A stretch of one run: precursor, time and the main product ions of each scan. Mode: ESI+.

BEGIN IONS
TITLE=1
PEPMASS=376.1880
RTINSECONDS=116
358.1732 11
313.1926 40
312.1921 100
294.1750 17
245.0938 10
239.1386 72
233.1232 15
230.1503 12
229.1568 66
210.1496 10
183.0759 11
181.0983 31
153.1053 11
125.0725 26
END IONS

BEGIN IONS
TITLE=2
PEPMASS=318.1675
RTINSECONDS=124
301.1671 9
300.1709 100
255.1138 11
244.1613 14
228.1163 9
227.1184 45
217.1334 10
203.1162 12
181.0982 21
153.1031 17
147.1123 13
125.0701 22
120.0784 18
84.0817 14
END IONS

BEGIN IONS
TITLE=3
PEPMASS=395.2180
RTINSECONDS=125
339.1994 17
328.1448 18
267.1273 31
266.1240 100
249.0988 53
235.1174 17
217.1160 61
199.1105 20
198.1300 22
197.1281 93
169.1330 14
155.0940 49
110.0716 60
70.0648 22
END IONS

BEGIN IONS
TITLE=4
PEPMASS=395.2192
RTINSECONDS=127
363.1802 12
276.1731 10
267.1290 17
266.1247 100
252.1548 11
250.1096 14
249.1007 22
235.1174 15
222.1053 11
217.1165 45
183.1481 14
176.0816 24
155.0908 25
110.0695 59
END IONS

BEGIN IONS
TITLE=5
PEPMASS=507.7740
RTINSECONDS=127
491.2438 20
474.2069 23
473.2132 19
363.1783 41
345.1678 20
314.1715 73
266.1240 31
246.1218 27
237.1177 25
235.1216 16
217.1168 100
191.0806 21
155.0907 17
110.0728 17
END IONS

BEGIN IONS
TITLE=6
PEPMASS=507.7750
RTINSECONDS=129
474.2125 37
363.1794 37
346.1566 19
345.1673 16
314.1704 55
266.1206 36
237.1211 13
235.1185 13
217.1184 100
208.1069 13
191.0798 16
155.0939 20
110.0710 20
70.0658 13
END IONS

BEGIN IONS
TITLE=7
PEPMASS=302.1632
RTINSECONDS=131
244.1257 26
233.1283 46
227.1089 23
197.1274 43
169.1326 64
151.1188 23
147.0756 46
146.0532 27
136.0758 100
130.0518 27
126.0489 25
84.0426 25
72.0811 24
70.0664 40
END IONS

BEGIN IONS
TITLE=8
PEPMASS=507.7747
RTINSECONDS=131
474.2052 28
363.1805 22
346.1505 21
328.6893 11
328.1807 18
318.1528 11
315.1803 12
314.1716 31
266.1239 29
249.1024 14
235.1198 16
217.1174 100
213.1238 11
191.0800 18
END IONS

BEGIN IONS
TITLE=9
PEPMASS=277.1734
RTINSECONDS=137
264.2033 16
244.1302 17
227.1016 34
211.1422 62
183.1471 100
169.1319 62
151.1204 17
147.0769 16
130.0469 26
98.0590 15
87.0974 12
86.0976 28
84.0434 36
70.0649 60
END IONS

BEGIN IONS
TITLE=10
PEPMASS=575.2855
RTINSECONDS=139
429.2164 21
428.2119 100
331.1613 52
323.1675 14
314.1383 22
245.1253 36
234.1090 18
230.1156 9
226.1193 25
218.1331 13
217.1332 87
216.0973 15
198.1206 14
120.0818 20
END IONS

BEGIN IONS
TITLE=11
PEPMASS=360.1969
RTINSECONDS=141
312.1842 3
263.1356 2
230.1562 22
229.1551 100
201.1078 3
183.1476 10
181.0988 2
104.0526 12
86.0951 4
71.0680 3
70.0650 14
END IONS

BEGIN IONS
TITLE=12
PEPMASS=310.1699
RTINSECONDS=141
301.1730 10
300.1706 30
245.1616 20
244.1671 100
227.1379 15
217.1328 68
209.1239 16
201.1040 9
147.1116 77
130.0836 37
120.0801 38
101.1021 9
84.0795 15
70.0645 18
END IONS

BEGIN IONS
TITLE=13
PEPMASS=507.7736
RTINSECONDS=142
491.2397 21
474.2151 32
473.2173 32
363.1775 26
346.1490 47
345.1618 25
328.1570 24
314.1698 54
266.1213 43
246.1183 22
244.1657 20
217.1162 100
155.0843 39
110.0717 31
END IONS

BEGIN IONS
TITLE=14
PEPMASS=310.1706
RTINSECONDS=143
300.1723 15
245.1614 18
244.1643 100
226.1536 15
218.1373 11
217.1346 26
209.1300 5
147.1118 38
130.0862 15
129.1005 5
120.0814 25
104.0497 14
84.0781 27
70.0651 26
END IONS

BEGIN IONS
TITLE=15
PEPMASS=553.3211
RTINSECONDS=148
440.2473 21
325.1825 24
310.1451 16
309.1386 22
308.1554 13
307.1789 13
267.1359 20
230.1136 29
229.1542 100
213.0821 15
212.1027 65
211.1431 14
183.1464 26
167.0807 18
END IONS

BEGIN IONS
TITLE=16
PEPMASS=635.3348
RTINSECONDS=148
419.2340 8
315.1750 24
314.1709 100
284.1315 6
263.1359 11
246.1282 7
245.1243 7
244.1373 8
230.1549 6
218.1263 6
217.1175 37
209.0788 8
196.0602 8
70.0668 6
END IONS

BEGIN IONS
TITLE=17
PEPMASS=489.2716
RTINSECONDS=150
376.1846 20
374.2054 12
279.1324 32
263.1407 21
262.1219 9
261.1239 67
234.1259 11
233.1278 100
211.1436 77
201.1217 9
183.1488 67
136.0746 49
116.0707 15
70.0651 13
END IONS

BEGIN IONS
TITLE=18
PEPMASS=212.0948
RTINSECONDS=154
198.0713 14
197.0716 100
196.0624 10
185.0649 3
184.0864 7
183.0917 15
182.0769 3
179.0589 10
171.0543 3
169.0639 6
168.0661 24
167.8068 3
153.0448 4
91.0574 3
END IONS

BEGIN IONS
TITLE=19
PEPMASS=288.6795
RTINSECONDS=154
251.1641 8
223.1543 51
206.1274 12
178.1349 55
172.0777 6
138.0621 10
116.0673 8
111.0728 13
110.0709 100
107.0557 8
95.0599 7
86.1000 7
84.0804 8
70.0723 7
END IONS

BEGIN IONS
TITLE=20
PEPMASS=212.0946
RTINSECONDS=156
212.0941 23
210.0568 7
199.0708 7
198.0683 25
197.0703 100
196.0653 29
184.1119 6
183.0884 11
182.1033 7
180.0553 9
179.0582 45
169.0744 10
168.0658 56
157.9884 8
END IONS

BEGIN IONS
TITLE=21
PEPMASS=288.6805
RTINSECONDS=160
251.1478 29
224.1560 15
223.1532 80
206.1273 11
179.1358 7
178.1319 79
116.0693 27
111.0744 11
110.0720 100
107.0556 6
95.0584 11
93.0459 5
83.0597 16
70.0630 9
END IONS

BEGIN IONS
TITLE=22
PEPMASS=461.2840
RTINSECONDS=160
365.2119 9
364.2200 33
362.1975 7
361.1917 18
360.1906 84
348.1882 8
342.1941 11
264.1419 30
263.1382 100
251.1392 9
197.1295 23
195.1076 15
169.1331 59
110.0477 7
END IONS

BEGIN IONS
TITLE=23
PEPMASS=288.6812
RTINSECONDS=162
251.1498 19
234.1225 6
224.1539 5
223.1558 51
206.1254 9
179.1361 9
178.1320 47
116.0685 24
111.0739 5
110.0711 100
95.0598 9
93.0386 4
86.0919 6
70.0653 11
END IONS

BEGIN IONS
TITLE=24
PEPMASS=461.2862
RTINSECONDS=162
364.2458 6
361.1983 23
360.1909 71
264.1437 11
263.1382 100
197.1245 17
195.1134 4
170.1324 7
169.1330 31
166.0830 4
159.0962 5
156.0797 6
110.0706 4
70.0591 4
END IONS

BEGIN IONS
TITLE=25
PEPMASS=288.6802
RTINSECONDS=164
251.1529 18
224.1566 15
223.1556 67
222.8944 8
186.0633 8
178.1323 82
138.0620 9
116.0692 22
111.0759 10
110.0702 100
95.0660 8
93.0429 9
86.0969 20
70.0669 25
END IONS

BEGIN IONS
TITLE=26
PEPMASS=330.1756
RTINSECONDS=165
316.1650 28
298.1554 76
270.1627 45
245.1223 42
227.1003 32
217.1351 100
199.1142 30
183.1114 35
169.0953 97
152.0920 43
141.0993 54
120.0848 29
72.0818 56
70.0649 51
END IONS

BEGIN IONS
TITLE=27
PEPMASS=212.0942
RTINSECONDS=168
199.0766 5
198.0778 21
197.0701 100
196.0628 23
193.0751 5
183.0910 24
180.0674 6
179.0589 23
168.0681 46
153.0368 5
151.0405 6
143.0722 5
138.0770 6
98.0661 4
END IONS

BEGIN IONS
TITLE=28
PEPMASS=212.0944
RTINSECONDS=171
212.0926 9
199.0908 6
198.0712 24
197.0692 100
193.0929 6
182.2059 7
180.0527 8
179.0593 26
170.0696 6
169.0780 7
168.0651 42
167.0727 8
154.0716 15
122.0772 6
END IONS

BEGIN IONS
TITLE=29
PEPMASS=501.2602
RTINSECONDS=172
365.2174 14
337.2215 38
261.1230 16
252.1306 17
245.1255 14
240.1667 12
233.1256 27
231.1157 11
230.1147 100
217.1320 21
213.0871 36
183.1499 23
155.0806 36
136.0744 16
END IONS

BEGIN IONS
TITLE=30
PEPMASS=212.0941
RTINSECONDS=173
212.0961 6
198.0758 26
197.0701 100
183.0932 11
180.7890 6
180.0613 6
179.0576 11
169.0808 7
168.0684 12
167.0728 5
130.0412 6
126.0385 7
121.0511 5
95.0847 5
END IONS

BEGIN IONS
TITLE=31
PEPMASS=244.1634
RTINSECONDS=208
244.1674 100
242.1549 7
212.0751 8
203.0950 7
186.0837 23
185.0823 11
184.0754 28
183.0674 6
175.0588 10
173.0768 9
172.0753 28
165.0194 9
160.0734 17
159.0661 39
END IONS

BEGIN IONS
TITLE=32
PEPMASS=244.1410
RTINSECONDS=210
198.0899 21
184.0733 29
175.0628 28
174.0504 31
172.0746 60
162.0578 19
160.0718 20
159.0664 100
158.0624 94
147.0661 19
146.0531 32
144.0438 26
130.0669 24
116.0494 23
END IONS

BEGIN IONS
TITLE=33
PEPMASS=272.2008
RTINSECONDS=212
272.1988 100
270.1821 53
185.0798 20
184.0730 26
179.0527 6
173.0818 9
172.0768 16
168.0997 6
160.0709 11
159.0673 36
158.0574 9
145.0484 6
132.0765 5
130.0625 4
END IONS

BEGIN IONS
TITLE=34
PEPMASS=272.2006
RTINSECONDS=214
272.2006 100
270.1817 41
206.0424 4
198.0932 4
186.0876 7
185.0798 11
184.0724 18
183.0668 4
175.0582 5
173.0799 4
172.0749 19
168.0795 4
159.0674 20
145.0456 4
END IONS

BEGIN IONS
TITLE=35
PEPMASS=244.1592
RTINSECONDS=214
242.1505 28
188.0731 14
186.0543 47
185.0860 15
175.0667 14
172.0745 67
164.1440 15
162.0480 20
160.0728 33
159.0685 100
158.0578 27
147.0638 25
130.0699 14
115.9376 18
END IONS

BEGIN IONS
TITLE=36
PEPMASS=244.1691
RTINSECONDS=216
244.1696 100
242.1509 13
186.0979 6
185.0777 8
184.0750 27
175.0669 9
173.0655 5
172.0728 20
160.0707 7
159.0665 59
153.1392 6
147.0717 9
146.0608 8
145.0688 7
END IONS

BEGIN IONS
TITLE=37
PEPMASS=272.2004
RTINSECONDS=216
272.2001 100
270.1832 39
256.1685 5
198.0867 7
187.0992 6
186.0841 13
185.0814 37
184.0718 33
175.0630 5
173.0853 6
172.0777 15
159.0673 41
158.0620 6
146.0608 5
END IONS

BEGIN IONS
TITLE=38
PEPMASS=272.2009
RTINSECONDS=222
272.2009 100
270.1823 46
225.0679 10
207.0558 32
206.0477 8
202.0852 6
186.0877 10
185.0818 9
184.0749 19
179.0612 28
178.0493 8
175.0595 8
172.0741 28
159.0673 31
END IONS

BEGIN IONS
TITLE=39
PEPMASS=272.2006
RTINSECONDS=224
272.1995 100
270.1840 32
206.0435 6
198.0932 4
188.0680 8
186.0913 8
185.0792 15
184.0757 17
179.0551 5
175.0667 4
173.0801 9
172.0748 22
168.0808 9
159.0666 42
END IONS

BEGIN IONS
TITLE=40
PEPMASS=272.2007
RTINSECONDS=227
272.1995 100
270.1835 41
207.0533 6
186.0901 10
185.0814 15
184.0766 39
175.0581 6
173.0773 9
172.0751 26
168.1201 3
160.0731 7
159.0663 50
158.0602 3
147.0559 3
END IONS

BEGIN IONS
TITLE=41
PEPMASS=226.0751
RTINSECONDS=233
213.0611 2
212.0573 15
209.0714 2
208.0630 3
184.0630 4
182.0774 6
181.0747 45
180.0679 100
179.0605 40
156.0638 2
153.0562 4
152.0503 2
END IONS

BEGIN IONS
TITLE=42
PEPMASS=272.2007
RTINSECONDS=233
272.2010 100
270.1863 42
199.0915 10
198.0903 7
186.0854 10
185.0803 13
184.0752 45
183.0760 4
175.0636 5
173.0801 5
172.0756 32
162.0525 4
160.0735 7
159.0681 29
END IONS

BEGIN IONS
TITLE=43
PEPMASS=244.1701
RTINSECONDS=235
244.1698 100
242.1528 9
214.0766 2
200.1085 4
188.0704 4
185.0816 7
184.0731 17
175.0605 14
173.0861 4
172.0758 22
160.0734 3
159.0678 55
158.0632 3
130.0643 4
END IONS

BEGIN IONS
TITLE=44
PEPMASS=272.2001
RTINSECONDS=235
272.2009 100
270.1831 46
207.0566 5
198.0924 3
188.0774 6
186.0891 13
185.0838 18
184.0765 55
175.0631 5
173.0812 6
172.0751 30
168.0787 8
160.0743 6
159.0692 33
END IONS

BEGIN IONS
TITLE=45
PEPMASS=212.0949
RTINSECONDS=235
205.0528 9
199.0819 6
198.0794 21
197.0712 100
181.0807 8
180.0614 8
179.0567 12
171.0509 8
153.0449 9
152.0529 5
115.0885 7
END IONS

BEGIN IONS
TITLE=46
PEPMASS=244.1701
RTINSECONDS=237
244.1692 100
242.1531 18
198.0905 3
186.0867 7
185.0802 20
184.0742 38
183.0670 3
173.0790 7
172.0757 24
169.0855 2
168.0807 4
160.0733 6
159.0680 48
130.0650 2
END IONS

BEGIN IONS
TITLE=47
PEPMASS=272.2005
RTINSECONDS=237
272.1993 100
270.1865 48
198.0852 13
186.0871 10
185.0809 25
184.0742 32
175.0614 5
172.0737 31
168.0789 5
160.0718 5
159.0676 41
158.0583 3
146.0619 3
130.0699 3
END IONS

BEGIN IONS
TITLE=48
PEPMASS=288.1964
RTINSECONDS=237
288.1954 100
286.1801 29
270.1836 7
198.0918 24
186.0833 10
184.0753 9
176.0626 9
175.0612 21
174.0562 6
172.0775 11
160.0746 9
159.0658 27
146.0607 6
130.0627 6
END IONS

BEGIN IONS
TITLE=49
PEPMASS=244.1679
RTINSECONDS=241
244.1659 100
242.1507 6
200.0717 12
199.0789 7
186.0529 47
184.0785 7
172.0712 10
168.0706 6
160.0744 8
159.0656 52
146.0597 9
142.0824 7
130.0659 7
120.0430 9
END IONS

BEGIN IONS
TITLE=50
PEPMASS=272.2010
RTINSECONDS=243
272.2003 100
270.1837 37
200.1020 2
198.0916 2
186.0866 5
185.0813 19
184.0745 24
173.0803 5
172.0741 14
169.0824 1
168.0801 4
160.0714 4
159.0672 32
145.0534 2
END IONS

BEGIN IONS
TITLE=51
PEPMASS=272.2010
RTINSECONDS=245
272.2006 100
270.1839 33
198.0921 7
187.0971 2
186.0878 6
185.0802 17
184.0758 35
175.0613 6
173.0802 6
172.0746 25
168.0784 7
160.0699 8
159.0672 50
146.0589 2
END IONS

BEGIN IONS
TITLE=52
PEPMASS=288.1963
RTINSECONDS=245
288.1962 100
286.1811 46
212.1039 10
198.0933 11
186.0679 7
184.0754 18
183.0651 7
175.0599 22
172.0727 6
162.0547 6
159.0671 30
158.0596 11
147.0717 8
146.0529 6
END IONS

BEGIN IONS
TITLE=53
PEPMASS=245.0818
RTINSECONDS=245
239.0794 21
204.0677 17
188.0770 35
187.0556 21
186.0544 100
175.0646 26
174.0563 24
172.0719 21
159.0661 66
146.0639 49
127.0492 21
END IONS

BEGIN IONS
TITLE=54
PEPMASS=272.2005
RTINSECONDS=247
272.2013 100
270.1839 35
198.0913 6
186.0890 7
185.0817 22
184.0765 35
175.0618 6
173.0800 4
172.0762 26
168.0810 7
160.0705 8
159.0681 50
158.0634 4
130.0614 3
END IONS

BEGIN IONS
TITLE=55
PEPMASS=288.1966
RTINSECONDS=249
288.1942 100
286.1798 39
198.0903 14
188.0724 7
186.0847 22
185.0823 9
184.0725 16
183.0657 8
175.0624 22
172.0745 11
162.0545 9
160.0693 7
159.0679 28
158.0603 11
END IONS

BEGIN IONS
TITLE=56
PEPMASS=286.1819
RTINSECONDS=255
286.1797 100
284.1987 10
240.1372 9
198.0911 35
186.0629 17
185.0831 13
184.0748 32
183.0684 16
175.0602 36
174.0558 8
172.0733 21
162.0537 25
159.0672 57
158.0605 24
END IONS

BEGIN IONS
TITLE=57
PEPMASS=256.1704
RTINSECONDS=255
256.1667 80
201.0740 8
188.0675 37
186.0590 97
185.0845 16
184.0723 63
175.0634 86
173.0822 14
172.0776 74
168.0766 15
160.0703 9
159.0672 100
147.0649 16
146.0597 19
END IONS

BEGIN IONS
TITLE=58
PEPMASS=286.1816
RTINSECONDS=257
286.1814 100
199.0965 12
198.0906 66
188.0712 19
186.0840 26
185.0813 20
184.0738 47
183.0680 19
175.0617 38
172.0751 28
162.0546 28
160.0738 14
159.0678 73
158.0595 17
END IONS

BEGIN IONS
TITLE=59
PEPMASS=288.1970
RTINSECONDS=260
288.1953 100
286.1798 34
198.0900 9
188.0714 5
186.0809 10
185.0784 4
184.0738 12
183.0656 4
175.0620 16
172.0757 10
162.0549 11
160.0739 5
159.0671 26
158.0577 4
END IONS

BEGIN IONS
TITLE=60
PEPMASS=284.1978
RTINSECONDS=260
240.1401 20
212.1081 35
199.0957 19
198.0902 100
186.0579 32
185.0802 35
184.0737 91
183.0683 34
175.0603 47
172.0746 34
162.0542 47
160.0726 25
159.0663 86
158.0570 25
END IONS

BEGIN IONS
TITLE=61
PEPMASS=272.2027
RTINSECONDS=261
272.2024 100
270.1862 37
199.0941 1
198.0889 2
186.0885 7
185.0815 16
184.0761 31
175.0623 2
173.0806 4
172.0756 19
168.0814 3
160.0716 5
159.0684 30
158.0598 1
END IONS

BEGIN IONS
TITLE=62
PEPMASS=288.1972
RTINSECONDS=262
288.1957 100
286.1808 25
198.0895 9
186.0866 9
185.0820 4
184.0749 11
183.0676 5
176.0675 3
175.0637 9
172.0735 9
162.0543 10
160.0726 4
159.0674 31
158.0598 6
END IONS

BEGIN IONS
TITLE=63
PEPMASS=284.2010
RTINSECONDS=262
284.1988 45
240.1394 23
212.1034 26
198.0905 69
186.0575 51
185.0835 24
184.0752 91
183.0664 67
175.0623 38
172.0735 37
162.0578 26
159.0672 100
158.0564 33
146.0594 26
END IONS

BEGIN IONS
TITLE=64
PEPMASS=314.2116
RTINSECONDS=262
314.2117 100
312.2677 23
298.2130 14
296.2050 16
227.0916 14
222.0863 12
188.0665 25
184.0741 12
176.0670 14
172.0753 22
162.0505 20
160.0734 21
159.0676 22
158.0657 15
END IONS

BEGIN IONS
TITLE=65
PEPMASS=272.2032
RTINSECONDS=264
272.2023 100
270.1865 38
198.0915 3
187.0926 2
186.0884 7
185.0819 19
184.0764 35
175.0650 2
173.0818 4
172.0753 21
168.0803 4
160.0722 6
159.0680 30
158.0587 1
END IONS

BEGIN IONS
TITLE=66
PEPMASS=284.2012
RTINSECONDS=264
284.1981 47
212.1031 18
198.0905 100
188.0699 32
186.0571 51
185.0815 22
184.0745 66
183.0675 21
175.0607 43
173.0808 18
172.0768 35
162.0553 20
159.0677 85
158.0587 25
END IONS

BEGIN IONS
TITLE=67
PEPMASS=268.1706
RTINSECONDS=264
268.1708 4
199.0994 3
198.0904 8
186.0912 15
185.0823 57
184.0761 100
183.0655 3
172.0754 18
168.0803 18
160.0725 2
159.0675 27
END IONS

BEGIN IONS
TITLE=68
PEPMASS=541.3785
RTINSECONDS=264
503.3770 2
406.3696 3
391.3615 5
363.1515 3
289.1497 2
286.1875 3
284.2110 2
274.2171 3
273.2029 15
272.1998 92
271.1898 21
270.1852 100
210.2233 3
186.0893 3
END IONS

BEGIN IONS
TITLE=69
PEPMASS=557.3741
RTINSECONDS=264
299.2072 9
289.1976 9
288.1955 49
287.1800 10
286.1780 26
285.1963 8
273.2073 25
272.1990 95
271.1892 40
270.1855 100
258.0799 9
245.0994 8
198.0845 8
159.0673 8
END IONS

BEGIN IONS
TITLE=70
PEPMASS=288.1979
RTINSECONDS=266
288.1970 100
286.1798 36
199.0946 5
198.0921 26
186.0847 14
185.0807 8
184.0759 25
183.0666 8
175.0617 12
172.0752 15
162.0545 12
160.0728 6
159.0674 39
158.0602 6
END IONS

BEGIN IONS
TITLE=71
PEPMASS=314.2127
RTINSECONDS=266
314.2121 100
296.1939 15
260.0600 11
212.1068 15
198.0935 14
184.0747 25
183.0671 20
175.0614 12
172.0783 19
162.0574 16
161.0800 12
159.0689 38
158.0527 11
131.0679 11
END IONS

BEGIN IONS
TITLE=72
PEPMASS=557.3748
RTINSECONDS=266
316.6658 4
289.1979 5
288.1911 33
287.1874 15
286.1806 100
273.2011 6
272.1982 50
271.1927 19
270.1839 79
261.1816 3
226.1320 5
213.2097 4
198.0901 4
159.0639 5
END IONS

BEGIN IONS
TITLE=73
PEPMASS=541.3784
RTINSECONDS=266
326.9796 5
310.2222 3
287.1785 5
286.1802 5
284.2093 4
279.0937 3
273.2043 10
272.2016 71
271.1906 19
270.1862 100
251.1941 3
185.0820 3
159.0720 5
135.1121 4
END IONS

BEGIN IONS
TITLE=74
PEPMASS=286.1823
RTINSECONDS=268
286.1805 100
240.1361 13
198.0900 45
188.0700 14
186.0840 34
185.0827 15
184.0744 54
183.0657 18
175.0614 28
172.0736 34
162.0534 31
159.0678 82
158.0597 25
146.0585 11
END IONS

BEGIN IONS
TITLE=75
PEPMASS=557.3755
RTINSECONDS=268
531.3694 6
463.7316 7
288.1958 68
287.1782 19
286.9338 6
286.1799 39
284.2009 8
272.1987 75
271.1856 14
270.1844 100
258.1816 6
241.1432 6
222.0571 9
159.0635 8
END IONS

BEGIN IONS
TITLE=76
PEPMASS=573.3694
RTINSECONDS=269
437.1918 13
341.2622 8
340.2150 8
301.2276 7
299.2176 7
298.2151 7
289.1911 23
288.1948 100
287.1878 7
286.1773 42
285.1956 11
272.1957 7
211.1301 7
102.0890 8
END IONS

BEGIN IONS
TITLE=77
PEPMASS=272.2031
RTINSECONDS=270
272.2006 100
270.1858 36
198.0919 2
188.0704 2
186.0881 5
185.0812 17
184.0748 26
175.0610 5
173.0801 4
172.0743 17
168.0793 3
160.0715 4
159.0672 26
147.0643 1
END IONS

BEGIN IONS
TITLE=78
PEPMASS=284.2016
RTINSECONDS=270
284.2004 100
200.0741 20
198.0893 39
186.0538 52
185.0809 21
184.0727 30
175.0608 59
174.0529 20
173.0774 20
172.0747 43
160.0701 38
159.0658 77
158.0568 16
146.0609 29
END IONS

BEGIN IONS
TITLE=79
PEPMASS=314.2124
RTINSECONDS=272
314.2110 100
312.1899 14
230.1199 18
216.0979 15
213.1073 16
210.0877 13
198.0904 16
184.0750 57
175.0706 17
174.0559 25
172.0782 55
162.0582 13
160.0737 26
159.0678 61
END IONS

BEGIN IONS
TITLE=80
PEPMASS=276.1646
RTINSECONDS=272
274.1872 100
273.2040 66
202.0894 4
188.0700 8
176.0663 9
175.0609 63
174.0817 6
173.0788 11
172.0788 5
161.0741 6
160.0708 19
159.0676 10
147.0669 8
146.0573 4
END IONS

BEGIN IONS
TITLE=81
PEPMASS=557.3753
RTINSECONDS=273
328.1216 5
298.2158 7
289.1970 10
288.1940 68
286.1909 4
285.1990 16
284.2019 29
273.2081 13
272.2015 100
271.2693 5
271.1889 20
270.1841 88
214.1227 4
188.0945 5
END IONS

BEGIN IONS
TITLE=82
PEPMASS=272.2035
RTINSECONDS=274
272.2029 100
270.1869 19
198.0905 1
186.0893 4
185.0823 7
184.0764 15
175.0621 1
173.0803 5
172.0764 24
168.0805 1
160.0722 5
159.0691 35
158.0588 1
146.0589 1
END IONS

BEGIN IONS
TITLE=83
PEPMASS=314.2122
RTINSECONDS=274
314.2115 100
216.0999 20
210.0917 8
199.0977 8
196.0853 8
188.0628 8
185.0858 7
184.0747 19
176.0688 8
175.0616 19
172.0738 21
162.0573 10
160.0739 8
159.0666 47
END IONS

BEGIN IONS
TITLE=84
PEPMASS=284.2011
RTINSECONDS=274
284.2015 100
202.0845 14
198.0903 23
189.0748 18
188.0712 26
186.0571 96
185.0819 20
184.0768 38
175.0632 67
174.0539 10
172.0723 33
162.0577 17
159.0678 70
146.0601 23
END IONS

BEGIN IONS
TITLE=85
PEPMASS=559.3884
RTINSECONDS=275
289.1977 11
288.1948 82
273.2044 20
272.2008 100
271.1883 11
270.1857 17
185.0819 2
184.0774 3
159.0660 3
END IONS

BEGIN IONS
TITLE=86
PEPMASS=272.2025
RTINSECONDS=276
272.1997 100
270.1830 18
188.0688 3
186.0842 4
185.0807 11
184.0738 15
175.0604 5
173.0806 3
172.0741 14
168.0794 3
160.0731 4
159.0667 27
158.0549 1
130.0666 1
END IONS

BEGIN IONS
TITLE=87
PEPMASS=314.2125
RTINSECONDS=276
314.2108 100
216.1037 10
199.0988 7
198.0914 7
186.0912 10
184.0736 18
175.0604 13
174.0606 8
172.0753 30
162.0565 8
160.0726 10
159.0673 32
158.0626 11
130.0638 8
END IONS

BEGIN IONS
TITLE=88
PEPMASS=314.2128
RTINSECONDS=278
314.2112 100
216.0981 11
198.0878 13
188.0699 18
186.0874 18
184.0756 19
176.0699 9
175.0618 15
173.0798 9
172.0742 39
162.0551 14
160.0737 11
159.0669 41
158.0591 10
END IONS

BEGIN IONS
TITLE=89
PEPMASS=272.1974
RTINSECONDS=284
272.1988 100
270.1830 42
207.0467 3
189.0659 4
188.0694 10
186.0573 20
185.0828 17
184.0771 24
175.0605 14
172.0740 11
160.0762 5
159.0671 25
147.0647 6
146.0636 7
END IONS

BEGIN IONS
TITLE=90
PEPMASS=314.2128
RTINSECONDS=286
314.2093 100
296.1983 10
198.0889 13
188.0708 8
185.0804 11
184.0730 24
176.0680 12
175.0621 22
172.0740 26
162.0510 10
160.0714 11
159.0665 55
158.0577 12
146.0586 10
END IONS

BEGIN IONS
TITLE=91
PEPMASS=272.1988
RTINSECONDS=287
272.1982 100
270.3141 4
270.1829 33
199.0872 4
189.0800 6
188.0688 5
186.0686 5
185.0805 32
184.0760 20
175.0610 15
172.0710 23
168.0788 6
159.0682 26
144.0798 4
END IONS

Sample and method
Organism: Pseudomonas aeruginosa
MS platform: microTOF LC
Study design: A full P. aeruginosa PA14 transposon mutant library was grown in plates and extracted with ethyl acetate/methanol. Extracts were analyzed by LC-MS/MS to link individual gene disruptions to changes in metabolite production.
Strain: PA14
Genotype: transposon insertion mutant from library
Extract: ethyl acetate/methanol
Project: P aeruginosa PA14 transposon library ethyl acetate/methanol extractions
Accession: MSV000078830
